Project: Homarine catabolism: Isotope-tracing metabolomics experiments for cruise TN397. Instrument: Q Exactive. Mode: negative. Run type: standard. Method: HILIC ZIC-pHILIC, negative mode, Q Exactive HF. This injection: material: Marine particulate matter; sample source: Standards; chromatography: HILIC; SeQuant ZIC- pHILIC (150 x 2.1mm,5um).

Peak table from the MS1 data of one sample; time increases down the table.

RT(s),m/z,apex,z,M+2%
1168,198.078,2.0e5,-,-
1168,176.082,8.2e4,-,-
1168,99.055,6.0e4,-,-
1168,153.066,5.6e4,-,-
1168,116.079,4.2e4,-,-
1169,111.055,4.9e5,-,-
1169,113.035,2.4e5,-,-
1169,228.089,1.3e5,-,-
1169,95.060,9.4e4,-,-
1169,155.046,8.9e4,-,-
1169,203.057,8.8e4,-,-
1169,132.039,7.9e4,-,-
1169,146.046,7.1e4,-,-
1169,93.020,6.6e4,-,-
1169,108.032,6.1e4,-,-
1169,242.105,5.9e4,-,-
1169,220.084,5.9e4,-,-
1169,182.057,5.7e4,-,-
1169,178.073,5.7e4,-,-
1169,181.073,5.7e4,-,-
1169,174.042,4.6e4,-,-
1170,190.062,7.0e4,-,-
1170,240.089,4.9e4,-,-
1171,93.000,6.9e4,-,-
1171,149.962,5.9e4,-,-
1172,114.055,4.9e4,-,-
1172,123.972,4.8e4,-,-
1172,226.900,4.3e4,-,-
1173,112.051,7.2e4,-,-
1173,228.070,6.5e4,-,-
1173,163.051,5.8e4,-,-
1173,189.042,5.3e4,-,-
1174,89.980,5.3e4,-,-
1174,94.994,5.1e4,-,-
1175,61.027,1.1e5,-,-
1175,222.930,5.2e4,-,-
1176,156.942,5.6e4,-,-
1178,115.014,1.2e5,-,-
1178,102.019,6.0e4,-,-
1179,61.009,5.6e4,-,-
1179,111.988,4.2e4,-,-
1180,115.006,6.9e4,-,-
1180,190.062,6.7e4,-,-
1180,92.013,6.5e4,-,-
1180,150.959,5.1e4,-,-
1180,124.059,4.3e4,-,-
1181,61.001,3.1e5,-,-
1181,144.020,5.4e4,-,-
1182,61.017,1.2e5,-,-
1182,61.027,1.1e5,-,-
1182,91.039,4.5e4,-,-
1182,181.073,4.3e4,-,-
1183,134.072,1.8e5,-,-
1183,126.019,6.4e4,-,-
1183,156.041,5.0e4,-,-
1183,122.043,4.8e4,-,-
1183,151.070,4.7e4,-,-
1184,155.045,6.7e4,-,-
1184,209.068,4.1e4,-,-
1185,229.084,6.5e4,-,-
1185,218.068,5.5e4,-,-
1186,76.990,4.9e5,-,-
1186,121.040,4.8e5,-,-
1186,123.019,2.2e5,-,-
1186,205.073,1.2e5,-,-
1186,124.014,6.5e4,-,-
1186,61.009,6.4e4,-,-
1186,213.089,6.1e4,-,-
1186,192.078,5.5e4,-,-
1186,139.014,4.9e4,-,-
1186,202.073,2.4e5,-,-
1186,161.083,1.5e5,-,-
1186,117.020,8.3e4,-,-
1186,217.073,7.0e4,-,-
1186,153.030,6.5e4,-,-
1186,96.032,6.3e4,-,-
1186,188.094,6.3e4,-,-
1186,158.055,5.9e4,-,-
1186,152.082,5.8e4,-,-
1186,136.014,5.4e4,-,-
1186,160.070,5.3e4,-,-
1186,207.953,5.3e4,-,-
1186,80.000,4.6e4,-,-
1187,180.041,5.2e4,-,-
1188,164.065,7.0e4,-,-
1188,112.014,6.2e4,-,-
1188,127.039,4.4e4,-,-
1189,173.104,2.7e5,-,-
1189,164.082,1.3e5,-,-
1189,241.085,8.4e4,-,-
1189,164.057,7.7e4,-,-
1189,139.062,7.5e4,-,-
1189,176.082,7.4e4,-,-
1189,230.105,7.2e4,-,-
1189,153.041,6.1e4,-,-
1189,215.094,5.4e4,-,-
1190,182.057,5.9e4,-,-
1190,124.059,5.0e4,-,-
1190,167.046,4.8e4,-,-
1190,164.939,4.4e4,-,-
1190,228.070,4.3e4,-,-
1191,214.080,1.1e5,-,-
1191,61.036,1.0e5,-,-
1191,82.960,7.3e4,-,-
1192,131.082,7.0e4,-,-
1192,93.020,6.9e4,-,-
1192,135.038,6.6e4,-,-
1192,127.014,6.4e4,-,-
1192,205.160,5.7e4,-,-
1193,99.055,6.3e4,-,-
1193,226.073,6.0e4,-,-
1193,157.011,5.6e4,-,-
1193,123.067,4.3e4,-,-
1194,61.027,1.2e5,-,-
1194,61.004,8.3e4,-,-
1194,126.019,5.7e4,-,-
1194,113.060,5.5e4,-,-
1194,100.998,4.9e4,-,-
1194,226.901,4.1e4,-,-
1195,191.057,1.6e5,-,-
1195,109.003,8.8e4,-,-
1195,150.959,7.0e4,-,-
1195,207.089,6.6e4,-,-
1195,170.047,5.6e4,-,-
1195,96.976,5.2e4,-,-
1195,83.043,4.5e4,-,-
1195,176.065,4.5e4,-,-
1195,124.039,4.4e4,-,-
1195,217.084,4.3e4,-,-
1196,272.925,4.3e4,-,-
1196,237.089,4.3e4,-,-
1196,197.083,4.2e4,-,-
1197,61.002,2.8e5,-,-
1197,164.057,8.4e4,-,-
1197,182.047,8.3e4,-,-
1197,167.057,7.9e4,-,-
1197,220.084,6.7e4,-,-
1197,158.055,5.9e4,-,-
1197,240.089,5.9e4,-,-
1197,242.105,5.7e4,-,-
1197,230.068,5.6e4,-,-
1197,156.041,5.5e4,-,-
1197,123.970,5.1e4,-,-
1197,106.016,5.0e4,-,-
1198,146.046,6.5e4,-,-
1199,174.042,4.6e4,-,-
1200,82.048,5.3e4,-,-
1201,163.051,4.1e4,-,-
1203,144.991,4.1e4,-,-
1204,80.916,4.5e4,-,-
1204,109.051,4.1e4,-,-
1205,87.044,3.8e5,-,-
1205,134.055,4.2e4,-,-
1206,61.027,9.6e4,-,-
1206,208.950,5.4e4,-,-
1206,89.980,5.1e4,-,-
1206,123.067,4.6e4,-,-
1206,166.952,4.0e4,-,-
1207,112.998,1.3e5,-,-
1207,107.037,1.2e5,-,-
1207,243.100,7.5e4,-,-
1207,226.074,5.7e4,-,-
1207,226.901,4.3e4,-,-
1208,101.035,1.2e5,-,-
1208,80.024,8.8e4,-,-
1208,119.043,6.0e4,-,-
1208,182.057,5.2e4,-,-
1209,102.027,6.3e4,-,-
1209,115.006,6.3e4,-,-
1211,123.019,2.2e5,-,-
1211,125.054,4.2e4,-,-
1212,151.062,1.3e5,-,-
1212,165.041,8.5e4,-,-
1212,153.041,6.4e4,-,-
1212,176.066,4.5e4,-,-
1213,136.014,6.5e4,-,-
1213,185.046,6.2e4,-,-
1213,187.073,6.0e4,-,-
1213,156.942,5.5e4,-,-
1213,174.042,4.7e4,-,-
1213,80.916,4.3e4,-,-
1213,224.094,4.1e4,-,-
1214,114.055,5.7e4,-,-
1215,139.014,4.7e4,-,-
1216,96.976,5.0e4,-,-
1216,107.060,4.5e4,-,-
1216,239.105,4.2e4,-,-
1217,61.027,9.6e4,-,-
1217,180.041,5.3e4,-,-
1218,140.046,2.3e5,-,-
1218,61.017,1.3e5,-,-
1218,96.019,8.1e4,-,-
1218,110.037,4.2e4,-,-
1219,242.105,5.3e4,-,-
1219,167.057,5.1e4,-,-
1219,188.094,4.9e4,-,-
1219,102.019,4.8e4,-,-
1219,106.016,4.2e4,-,-
1220,109.003,7.4e4,-,-
1220,76.969,6.5e4,-,-
